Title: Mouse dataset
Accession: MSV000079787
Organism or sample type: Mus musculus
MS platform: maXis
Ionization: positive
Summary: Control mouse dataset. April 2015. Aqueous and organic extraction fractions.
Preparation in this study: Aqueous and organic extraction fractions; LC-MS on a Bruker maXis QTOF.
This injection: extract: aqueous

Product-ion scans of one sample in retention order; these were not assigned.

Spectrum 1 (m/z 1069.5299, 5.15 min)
- tall [25-100%]: 462.2617,480.2746,500.2128,518.2232,536.2369,538.2778,979.4756,997.4865,998.4916,999.4898
- medium [5-25%]: 126.0246,498.2861,501.2177,502.2102,519.2247,520.2629,534.2250,539.2814,554.2533,811.8832,811.9550,812.4501,980.4861,989.5431,1000.4872,1015.5046,1016.5028,1069.5190

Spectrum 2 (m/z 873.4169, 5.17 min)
- tall [25-100%]: 388.0957,473.1904,501.1806,572.2161,573.2202,643.2549
- medium [5-25%]: 120.0808,158.0449,215.1394,273.0720,337.2529,389.1034,462.2628,478.2614,479.2637,480.2813,481.2826,502.1898,520.2576,537.2685,539.2881,574.2122,644.2548,702.6682,702.9936,703.3393,703.6788,756.3349

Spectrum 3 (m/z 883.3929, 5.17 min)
- tall [25-100%]: 120.0793,126.0226,185.1260,231.0616,250.1205,273.0714,388.0993,473.1815,480.2663,496.2664,501.1859,572.2153,573.2241,582.2282,625.2542,643.2489,696.2708,881.8719
- medium [5-25%]: 130.0517,136.0754,254.1537,257.1252,438.1749,502.1830,534.2238,708.6507,811.2963,812.3126

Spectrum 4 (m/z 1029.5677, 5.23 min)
- tall [25-100%]: 478.2621,480.2753,496.2713,497.2749,514.2813
- medium [5-25%]: 126.0210,335.2348,353.2470,460.2500,461.2532,462.2642,479.2631,481.2776,498.2776,515.2842
- short [0-5%]: 317.2247,336.2399,337.2486,355.2627,356.2636,371.2589,372.2548,463.2652,482.2707,499.2729,516.2816,1027.5430,1029.5708

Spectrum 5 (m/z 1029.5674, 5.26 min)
- tall [25-100%]: 478.2619,480.2749,496.2721,497.2754,514.2814
- medium [5-25%]: 126.0210,335.2374,353.2506,460.2533,461.2561,462.2669,463.2698,479.2643,481.2816,498.2776,515.2863,516.2823
- short [0-5%]: 120.0834,336.2404,337.2469,371.2565,378.1743,482.2814,499.2783,500.2787,558.2642,1027.5524,1029.5685

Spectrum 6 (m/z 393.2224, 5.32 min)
- tall [25-100%]: 375.2137,393.2249
- medium [5-25%]: 91.0544,99.0528,118.0663,120.0642,120.0817,158.0936,185.0947,185.1299,187.0930,191.1491,215.1333,237.1299,242.1084,253.0967,255.1367,276.0661,281.1420,281.2655,282.1239,285.1204,313.1244,315.1067,353.1665,364.1643,369.8490,376.2100

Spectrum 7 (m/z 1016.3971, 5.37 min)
- tall [25-100%]: 120.0805,136.0755,173.1238,233.1646,261.1527,262.1181,282.1187,318.1813,332.0916,401.1684,419.1197,451.2219,487.1793,538.1909,566.1871,577.2006,598.2838,605.1998,623.2120,634.2667,708.2991,718.2852,736.2928,737.3000,738.2920,883.3745,884.3514,1016.3939

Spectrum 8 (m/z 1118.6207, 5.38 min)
- tall [25-100%]: 284.1382,531.2552,532.2581,694.3147,1118.6158
- medium [5-25%]: 104.0536,149.0752,173.1246,201.1229,227.1707,230.1138,256.1434,260.1032,261.1045,285.1336,326.2440,385.1847,425.3071,475.2974,489.3071,513.2403,560.2708,588.3774,685.4206,695.3226,794.3866,871.4612,972.5600

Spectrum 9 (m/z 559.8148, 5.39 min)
- tall [25-100%]: 130.0509,136.0730,143.1201,147.0737,159.0933,199.1800,215.1343,227.1773,228.1785,248.1230,249.1241,284.1392,285.1481,326.2415,385.1819,522.2215,523.2272,524.2396,558.2438
- medium [5-25%]: 120.0799,171.1489,233.1236,243.1303,261.1248,346.1276,444.2898,503.2552,531.2495

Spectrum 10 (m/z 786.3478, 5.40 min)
- tall [25-100%]: 104.0517,120.0805,136.0731,205.0972,257.1318,261.1584,262.1184,281.1113,347.2074,375.1973,393.1594,394.1624,478.2451,479.2501,506.2426,786.3467
- medium [5-25%]: 110.0718,129.1005,189.0732,273.1582,282.1150,430.2410,495.2141,507.2446,522.2729,527.6708,530.2136,653.3095

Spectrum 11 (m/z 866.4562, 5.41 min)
- tall [25-100%]: 104.0527,110.0703,120.0808,129.1016,136.0769,157.0568,173.1264,181.0975,187.1438,197.1313,201.1214,215.1402,260.1065,261.1556,335.2403,373.1885,385.2186,401.1664,462.2616,476.2117,536.2505,542.2558,552.2350,596.6865,668.9111,796.9781,797.4785,856.4197

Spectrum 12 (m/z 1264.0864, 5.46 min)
- tall [25-100%]: 1223.6125,1224.1095,1224.6097,1225.1124,1225.6139
- medium [5-25%]: 129.1035,168.0656,173.1251,187.1107,201.1276,204.0892,257.1658,267.1808,274.1841,335.2293,346.1811,500.3381,536.2673,558.2447,652.2595,712.8036,974.6011,1003.4919,1007.5302,1080.5375,1096.4893,1139.5945,1251.0663

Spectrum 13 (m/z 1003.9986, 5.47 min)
- tall [25-100%]: 129.1022,157.0962,169.1006,173.1259,181.0976,199.1070,201.1203,214.1195,260.1038,280.1654,298.1785,368.1978,394.2079,425.2334,442.2797,480.2733,493.2744,494.2663,496.2715,511.2859,559.2941,571.3169,654.1291,659.3702,872.3993,896.9409,897.4331,973.4836

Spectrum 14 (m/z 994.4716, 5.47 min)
- tall [25-100%]: 104.0533,129.1016,157.1003,159.0921,173.0933,173.1297,175.1259,187.1430,201.1239,211.1436,215.1386,233.1583,260.1049,344.1783,357.1802,373.1968,464.2786,516.2444,520.2674,731.9335,732.9495,733.4637,737.8245,803.3147,887.5203,890.6857,984.0356,994.4673

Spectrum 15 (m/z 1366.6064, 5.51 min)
- tall [25-100%]: 1326.1360,1326.6388,1327.1377,1327.6305
- medium [5-25%]: 173.1232,187.1086,204.0858,235.1056,243.1037,287.1657,1043.4595,1043.5028,1069.4727,1100.0039,1109.0559,1124.9918,1125.5116,1125.9500,1136.6274,1182.0519,1217.5737,1265.4409,1317.6066,1318.1089,1328.1479,1328.6416,1331.8857,1366.6017

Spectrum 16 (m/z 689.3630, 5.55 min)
- tall [25-100%]: 120.0822,129.1017,136.0750,159.0902,159.1125,166.0866,171.1500,187.1055,187.1450,201.1212,217.1320,229.1490,244.1248,245.1267,268.1624,316.1492,387.2412,532.2845,632.3781,633.3795
- medium [5-25%]: 171.1090,175.1191,185.1643,186.1213,211.1392,240.1375,284.1249,511.3043

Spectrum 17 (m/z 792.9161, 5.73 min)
- tall [25-100%]: 337.2508,462.2662,500.2148
- medium [5-25%]: 126.0191,227.1428,319.2386,338.2555,413.2684,463.2707,464.2691,480.2784,481.2768,484.2436,498.2861,501.2146,502.2554,518.2260,520.2685,536.2367,538.2815,554.2422,560.2629
- short [0-5%]: 148.0019,208.0622,213.1659,519.2289,537.2337,539.2784

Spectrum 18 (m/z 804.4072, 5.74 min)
- tall [25-100%]: 337.2507,462.2664,463.2669
- medium [5-25%]: 120.0805,187.1065,215.1031,227.1406,233.1639,319.2390,338.2545,362.1698,413.2649,464.2737,480.2763,482.2829,484.2478,498.2892,500.2110,502.2594,518.2017,520.2653,534.1940,536.1994,538.2790,539.2868,540.2756,554.2457,560.2585

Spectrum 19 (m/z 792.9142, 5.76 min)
- tall [25-100%]: 337.2523,462.2664,500.2123
- medium [5-25%]: 208.0618,227.1403,319.2388,338.2532,352.1485,413.2654,463.2656,464.2633,480.2760,481.2822,484.2487,498.2907,501.2162,502.2119,502.2225,502.2591,518.2198,519.2186,520.2656,536.2368,538.2806,554.2420,555.2457,560.2634,561.2592

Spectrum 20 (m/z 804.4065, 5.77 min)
- tall [25-100%]: 337.2500,462.2665,463.2697
- medium [5-25%]: 120.0803,126.0231,187.1066,208.0669,209.1358,215.1033,338.2549,362.1717,464.2731,480.2812,481.2770,498.2885,500.2159,502.2543,518.1833,520.1813,520.2640,536.2038,536.2331,538.2810,539.2808,540.3115,554.2516,560.2590,732.3634

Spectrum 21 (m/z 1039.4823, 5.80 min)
- tall [25-100%]: 462.2646,538.2826,1012.1653,1012.4950,1012.8317,1013.1683,1013.5033
- medium [5-25%]: 129.1026,175.1177,319.2439,337.2516,398.2566,463.2650,464.2656,480.2767,481.2833,498.2864,502.2590,520.2692,539.2842,554.2451,560.2667,586.3635,673.3967,786.4908,1006.8286,1013.8230,1014.1682

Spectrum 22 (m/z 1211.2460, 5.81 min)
- tall [25-100%]: 337.2515,462.2649,520.2781,1012.1592,1012.4938,1012.8319,1013.1780,1013.5027
- medium [5-25%]: 126.0193,208.0656,227.1432,343.1602,463.2654,464.2656,480.2841,481.2822,498.2856,502.2553,560.2596,742.4070,824.3742,1012.9407,1013.6511,1013.8347,1014.1735,1038.8167,1039.1387,1039.4337

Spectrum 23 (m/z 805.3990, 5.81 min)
- tall [25-100%]: 120.0795,337.2523,462.2637,463.2699
- medium [5-25%]: 159.1136,187.1057,187.1462,188.1152,211.1430,213.0919,215.1001,215.1373,227.1481,261.1552,362.1745,413.2634,480.2808,484.2361,500.2105,501.2167,520.2650,538.2729,554.2418,555.2424,560.2614,569.3104,574.7909,624.3159

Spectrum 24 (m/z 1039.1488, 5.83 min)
- tall [25-100%]: 462.2650,480.2786,1012.1720,1012.4942,1012.8358,1013.1656,1013.4996
- medium [5-25%]: 126.0226,129.1030,136.0755,173.0949,227.1430,233.1607,269.1265,337.2523,352.1664,463.2672,464.2643,502.2635,538.2794,539.2758,554.2482,626.2982,673.3989,949.5422,1006.5139,1013.8417,1014.1654

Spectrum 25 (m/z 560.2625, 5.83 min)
- tall [25-100%]: 554.2441,560.2619
- medium [5-25%]: 295.2397,337.2530,506.2298,507.2379,516.1853,524.2377,540.2373,555.2574,557.2451,558.2437
- short [0-5%]: 147.1186,253.1981,288.2003,319.2372,320.2416,338.2500,500.2163,504.2119,505.2107,514.1765,518.2260,522.2315,526.2320,534.1972,537.2446,556.2435

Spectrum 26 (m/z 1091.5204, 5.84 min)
- tall [25-100%]: 120.0808,173.1259,201.1200,337.2508,462.2639,463.2680,538.2765,554.2499,555.2549,570.2049,862.8374,960.4810,1091.5107
- medium [5-25%]: 110.0700,126.0258,129.1037,184.1024,215.1830,219.0821,413.2660,480.2762,500.2129,502.2486,520.1846,520.2698,560.2614,838.4076,1089.4961

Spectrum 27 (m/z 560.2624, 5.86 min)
- tall [25-100%]: 560.2604
- medium [5-25%]: 242.0068,337.2515,504.2116,505.2184,506.2310,507.2314,524.2377,554.2439,555.2486,557.2513,558.2387
- short [0-5%]: 137.0724,239.1086,319.2453,335.2361,338.2543,450.1731,499.1936,500.2220,500.7422,514.2018,516.1841,525.2455,536.2275,538.2668,540.2360,556.2378

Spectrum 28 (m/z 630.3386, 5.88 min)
- tall [25-100%]: 110.0712,120.0795,129.1016,136.0737,147.1132,173.1266,185.1629,201.1082,213.1595,218.1499,229.1015,235.1050,242.1498,311.1697,342.1829,414.1761,418.2689,470.2427,529.1993,530.2083,538.2529,554.2521
- medium [5-25%]: 249.0929,257.1392,442.1704,444.2489,501.2127,546.3256

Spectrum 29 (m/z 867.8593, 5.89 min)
- tall [25-100%]: 120.0805,129.1016,173.1276,201.1216,362.1023,436.2165,462.2690,535.2833,567.1930
- medium [5-25%]: 104.0527,174.1304,202.1263,257.1294,280.1620,295.1431,315.1624,337.2511,347.1679,351.1112,449.1688,454.2214,462.2036,463.2783,520.2715,536.2941,554.2438,560.2523,827.3311

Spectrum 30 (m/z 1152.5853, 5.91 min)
- tall [25-100%]: 171.1100,219.1127,242.1516,261.1544,337.2513,358.2094,361.2205,389.2164,462.2640,463.2658,474.3071,502.2961,504.2404,538.2840,745.3835,1152.5931
- medium [5-25%]: 136.0718,143.1205,169.1017,227.1573,233.1584,357.1718,362.2259,390.2228,429.2328,472.2508,585.3380,934.7581

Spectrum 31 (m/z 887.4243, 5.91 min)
- tall [25-100%]: 887.4230
- medium [5-25%]: 101.0706,120.0801,129.1005,136.0742,145.0999,155.0860,156.0758,173.0903,185.1304,201.0647,201.0925,215.1402,219.0787,227.0993,261.1267,337.2557,453.2186,462.2649,554.2471,555.2446,673.4065,694.3427,740.3607,786.4825,787.4713,825.3785,884.4023

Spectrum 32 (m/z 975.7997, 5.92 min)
- tall [25-100%]: 110.0693,120.0813,129.1017,165.1041,199.1079,201.0909,213.1597,258.1096,276.1369,283.1815,325.1591,329.1494,331.1448,426.2133,462.2676,480.2744,554.2498,555.2525,560.2421,561.2747,587.2552,658.2862,708.8576,724.3380,876.9724,891.4585,944.4988,950.3597

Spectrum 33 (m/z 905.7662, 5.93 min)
- tall [25-100%]: 104.0503,120.0793,129.0984,136.0749,159.0967,189.0829,199.1092,201.0873,201.1255,213.1401,217.1361,228.1321,259.0858,261.1320,337.2500,338.2537,362.1446,416.2417,454.2000,462.2688,472.1956,539.7719,554.2468,560.2663,573.2706,604.3251,756.4203,816.4305

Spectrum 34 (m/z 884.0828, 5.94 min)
- tall [25-100%]: 120.0795,129.0994,136.0734,173.0889,173.1278,187.1410,212.1069,215.1361,229.1567,276.1678,337.2506,402.2452,462.2621,480.2964,503.2607,554.2501,555.2529,586.3630,587.3698,673.3945,674.3971,728.8043,739.3822,744.3836,745.0497,786.4712,787.4819,884.0931

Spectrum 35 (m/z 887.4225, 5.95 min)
- tall [25-100%]: 120.0812,129.1007,136.0772,175.1184,226.1215,227.0995,462.2664,554.2437,555.2565,673.3965,674.3928,786.4816,887.4255
- medium [5-25%]: 104.0520,145.0982,155.0793,173.0898,176.1051,197.1210,244.1250,306.0569,347.1770,402.2437,520.7642,586.3669,587.3708,740.3649,744.7139

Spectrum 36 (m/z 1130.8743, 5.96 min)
- tall [25-100%]: 120.0781,173.1278,229.0805,244.0911,246.1070,357.1392,462.2620,470.2194,471.2207,1130.8813
- medium [5-25%]: 129.1033,133.0606,185.1326,201.1244,337.2506,349.2036,358.1415,488.1939,538.2764,544.2727,553.2519,554.2420,571.2662,572.2682,601.2851,620.3623,1125.8988,1126.1709

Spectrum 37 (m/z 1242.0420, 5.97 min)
- tall [25-100%]: 462.2671,560.2574,1242.0471
- medium [5-25%]: 120.0811,337.2436,346.1271,408.1241,464.2714,480.2740,491.1588,509.1756,538.2858,551.3024,552.3075,554.2389,555.2471,608.2242,620.1953,923.4691,1025.5040,1038.4604,1043.5442,1076.1816,1091.5087,1111.5406,1127.5189,1130.5817,1131.7397

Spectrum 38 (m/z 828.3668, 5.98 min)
- tall [25-100%]: 120.0797,129.1014,235.1081
- medium [5-25%]: 121.0799,148.0050,173.0932,175.1194,187.1433,201.1192,217.0897,227.0629,231.0982,245.0837,245.1301,261.0511,337.2522,373.1297,380.1287,462.2672,491.1606,509.1726,510.1690,554.2382,555.2367,632.2834,650.8376,678.3488,706.3458

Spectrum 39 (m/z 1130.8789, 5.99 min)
- tall [25-100%]: 133.0580,173.1269,201.1237,203.1030,216.0952,229.0806,244.0907,246.1053,248.1543,259.1033,329.1422,332.1546,349.2002,357.1371,358.1456,462.2703,463.2672,470.2219,471.2198,520.2737,538.2732,554.2443,572.2692,678.3038,963.4736,1056.7850,1130.8783
- medium [5-25%]: 326.1630

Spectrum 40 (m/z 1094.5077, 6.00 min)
- tall [25-100%]: 228.1333,229.1535,344.1783
- medium [5-25%]: 120.0829,129.1020,136.0762,173.0518,173.1284,201.1234,211.1425,213.0892,213.1674,230.1563,251.1374,257.1172,326.1727,462.2681,498.2710,538.2725,539.2659,554.2464,560.2602,601.2711,961.3935,1073.4907,1091.5234,1092.5565,1094.4974

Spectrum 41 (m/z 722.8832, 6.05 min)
- tall [25-100%]: 120.0818,129.1028,155.0827,157.1318,159.0785,169.0944,173.1266,182.0799,187.0687,201.1223,211.1472,230.0708,243.1639,260.1931,331.1508,337.2436,397.1739,554.2398,573.3129,573.8112,584.2291,600.3073,658.2997,721.3679
- medium [5-25%]: 227.1092,246.1270,249.1590,277.1176

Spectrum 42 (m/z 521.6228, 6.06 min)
- tall [25-100%]: 129.0640,129.1038,147.1139,148.0033,215.1411,216.0889,217.0825,228.1490,256.0953,456.3111,486.2615,502.2567,503.2601,504.2679
- medium [5-25%]: 145.1010,157.1404,175.1181,201.1598,212.1516,323.1487,345.1639,355.2585,376.1719,377.2331,409.1676,416.7166,427.2273,487.2744

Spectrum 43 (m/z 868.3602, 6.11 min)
- tall [25-100%]: 173.1285,201.1232,554.2501
- medium [5-25%]: 104.0527,110.0721,120.0792,129.1029,136.0753,147.1098,159.0939,174.1355,223.0931,229.1192,243.1308,315.1749,319.2391,362.1001,438.2096,452.1544,462.2641,536.2265,539.2644,544.1999,562.1975,583.8155,663.2845,680.2736,784.4606

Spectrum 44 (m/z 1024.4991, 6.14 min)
- tall [25-100%]: 120.0794,436.2158,442.2743,462.2716,535.2849,536.2944,553.3059,554.3029,560.3053
- medium [5-25%]: 201.1172,235.1082,256.1247,269.1119,280.1676,295.1399,328.1515,394.2099,438.2261,443.2658,463.2636,538.2731,554.2433,554.2969,571.3228,620.2975,872.3978,931.7339,973.4544

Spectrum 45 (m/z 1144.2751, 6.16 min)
- tall [25-100%]: 110.0689,129.0999,136.0743,215.1383,233.1262,243.1336,246.1781,261.1212,360.1910,388.1841,999.5327,1008.8584,1144.2795
- medium [5-25%]: 120.0815,187.1115,212.1012,244.1350,406.1980,407.1978,463.2539,473.2748,503.2522,765.3766,833.9849,1000.5399,1008.5480,1009.2160,1063.9070

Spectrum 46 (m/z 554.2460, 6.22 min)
- tall [25-100%]: 554.2446
- medium [5-25%]: 201.1231,518.2272,536.2316
- short [0-5%]: 129.0979,147.1139,175.1145,193.1215,227.1512,310.3589,335.0992,338.2946,359.2456,450.1645,457.3209,462.2837,463.0542,465.2220,474.1650,477.8906,495.0931,500.2136,501.2097,509.1765,516.7944,537.2341,538.2349,538.2708

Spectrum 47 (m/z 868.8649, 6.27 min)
- tall [25-100%]: 120.0817,173.1269,201.1227,215.1384,362.1026
- medium [5-25%]: 104.0517,129.0979,136.0736,143.0785,173.0916,219.0863,244.1620,245.1309,334.1458,351.1091,373.1580,378.1299,462.2593,463.2754,554.2457,562.2225,567.1964,680.2713,709.3033,727.3510,767.8162,768.3163,811.2634

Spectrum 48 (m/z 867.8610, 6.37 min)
- tall [25-100%]: 173.1283,201.1223
- medium [5-25%]: 104.0518,120.0808,174.1308,202.1264,247.0759,351.1151,362.1009,378.1291,452.1620,567.1878,680.2761,827.3398,867.8583
- short [0-5%]: 129.1034,200.1026,332.1624,347.1685,363.1041,447.1870,449.1655,562.2137,580.2057,691.2742,767.8067,768.3044,768.7972

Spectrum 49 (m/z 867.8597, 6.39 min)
- tall [25-100%]: 173.1281,201.1233
- medium [5-25%]: 104.0534,120.0815,174.1296,202.1280,203.1213,247.0746,351.1132,362.1010,378.1259,449.1692,452.1624,567.1902,568.1954,680.2746,767.7969,827.3408,867.8663
- short [0-5%]: 129.1022,200.1014,235.1076,347.1787,363.1019,481.1689,544.2097,768.8054,828.3483

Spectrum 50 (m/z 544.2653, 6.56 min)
- tall [25-100%]: 544.2653
- medium [5-25%]: 339.2631,340.2671,506.2213,508.2430,509.2624,526.2586,527.2644,538.2396,542.2495
- short [0-5%]: 182.0720,214.9846,217.0351,242.0023,242.1519,246.1729,321.2554,380.1313,408.6833,430.0872,482.7237,510.2421,519.1857,523.2120,524.2402,528.2396,539.2478,540.2539

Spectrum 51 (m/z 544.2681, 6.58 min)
- tall [25-100%]: 544.2666
- medium [5-25%]: 215.1422,224.0003,339.2724,400.2340,490.2209,502.2103,508.2425,520.2460,526.2528,527.2537,538.2475,542.2410
- short [0-5%]: 119.0827,295.2517,318.1347,337.2669,353.2185,367.2358,433.3332,485.7849,491.6674,507.7632,518.2043,523.2595,539.2596,541.2426,541.2938
